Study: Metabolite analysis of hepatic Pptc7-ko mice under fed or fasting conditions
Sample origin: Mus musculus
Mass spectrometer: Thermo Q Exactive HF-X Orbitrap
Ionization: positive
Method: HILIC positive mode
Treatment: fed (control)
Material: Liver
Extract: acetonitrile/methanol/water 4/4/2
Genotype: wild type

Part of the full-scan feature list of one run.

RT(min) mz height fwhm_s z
22.97 118.0865 5.6e5 3 -
22.97 694.4959 5.0e5 46 -
22.97 233.9709 4.7e5 34 -
22.97 526.4314 3.2e5 63 -
22.97 199.0012 3.1e5 19 -
22.97 770.4130 2.6e5 56 -
22.97 468.3895 2.2e5 63 1
22.98 144.9822 1.9e6 48 -
22.98 199.9991 6.5e5 16 -
22.98 447.8770 3.4e5 14 -
22.98 463.8512 3.2e5 14 -
22.99 123.9409 2.0e6 58 -
23.01 97.0766 2.5e6 3 -
23.01 115.0869 9.2e5 3 -
23.01 76.0400 7.0e5 3 -
23.01 165.1135 6.2e5 57 -
23.01 87.0559 4.0e5 18 -
23.01 128.0820 2.8e5 6 -
23.02 153.0896 1.6e6 5 1
23.02 112.0872 1.1e6 6 -
23.02 177.1089 9.7e5 15 -
23.02 194.1163 3.7e5 4 -
23.02 102.0552 2.3e5 2 -
23.02 117.0661 2.2e5 6 -
23.02 211.1188 2.1e5 8 -
23.03 112.0635 1.6e6 23 -
23.03 105.0451 1.4e6 2 -
23.03 109.0764 1.3e6 9 1
23.03 71.0610 1.1e6 2 -
23.03 72.0450 1.1e6 2 -
23.03 152.0818 9.6e5 7 -
23.03 197.1033 8.9e5 4 -
23.03 82.0531 8.2e5 2 -
23.03 100.0397 7.1e5 2 -
23.03 141.0658 5.1e5 5 -
23.03 239.1137 3.5e5 7 -
23.04 74.0607 1.5e6 12 1
23.04 127.0867 5.2e5 7 -
23.04 139.0977 4.8e5 10 -
23.05 80.0501 6.1e5 11 -
23.05 188.0930 2.4e5 7 -
23.06 123.0555 2.8e6 6 -
23.06 166.0975 2.0e6 10 -
23.06 105.0451 1.6e6 8 -
23.06 243.1352 8.4e5 12 -
23.06 220.1192 6.2e5 9 -
23.06 124.0632 4.7e5 9 -
23.06 196.1193 3.7e5 9 -
23.06 147.0665 3.0e5 6 -
23.07 137.0822 2.2e6 16 1
23.07 97.0765 2.2e6 2 -
23.07 189.1134 1.1e6 10 1
23.07 200.0930 1.0e6 9 1
23.07 175.0977 9.2e5 7 -
23.07 154.0975 6.5e5 20 -
23.07 145.0495 6.3e5 11 -
23.07 160.0743 6.2e5 6 -
23.07 159.0665 5.8e5 11 -
23.07 191.0926 4.3e5 9 -
23.07 127.0391 4.1e5 13 -
23.07 177.1134 4.1e5 9 -
23.07 173.0822 3.5e5 9 -
23.07 177.0770 3.2e5 9 -
23.07 178.0848 3.1e5 7 -
23.08 121.0637 2.4e6 13 1
23.08 108.0685 2.2e6 21 -
23.08 97.0639 2.0e6 22 -
23.08 148.0868 1.9e6 9 -
23.08 114.0668 1.5e6 5 -
23.08 138.0661 1.4e6 26 -
23.08 129.0661 9.9e5 31 -
23.08 144.0656 9.6e5 14 -
23.08 72.0450 9.2e5 8 -
23.08 268.1038 5.5e5 7 -
23.08 98.0082 5.0e5 4 -
23.08 128.0708 4.8e5 28 -
23.08 111.0556 4.4e5 6 -
23.08 183.0876 3.8e5 12 -
23.08 165.0897 3.0e5 8 -
23.08 193.1084 2.5e5 26 -
23.08 186.0762 2.3e5 6 -
23.09 112.0508 1.4e6 4 1
23.09 166.0850 2.1e5 10 -
23.10 84.0562 2.1e6 14 1
23.10 82.0424 6.3e5 14 -
23.10 166.0611 2.7e5 11 -
23.11 174.0900 1.5e6 11 1
23.11 124.1763 1.2e6 6 -
23.11 123.9968 9.9e5 7 -
23.11 279.1590 8.8e5 22 1
23.11 126.0664 6.6e5 21 -
23.11 79.0423 5.5e5 9 -
23.11 262.1296 4.5e5 12 -
23.11 111.0556 4.1e5 26 -
23.11 98.0606 3.5e5 30 -
23.11 182.0924 2.1e5 18 -
23.12 147.0791 1.7e6 18 -
23.12 125.0822 1.4e6 14 1
23.12 133.0634 9.3e5 12 -
23.12 190.1087 8.4e5 18 -
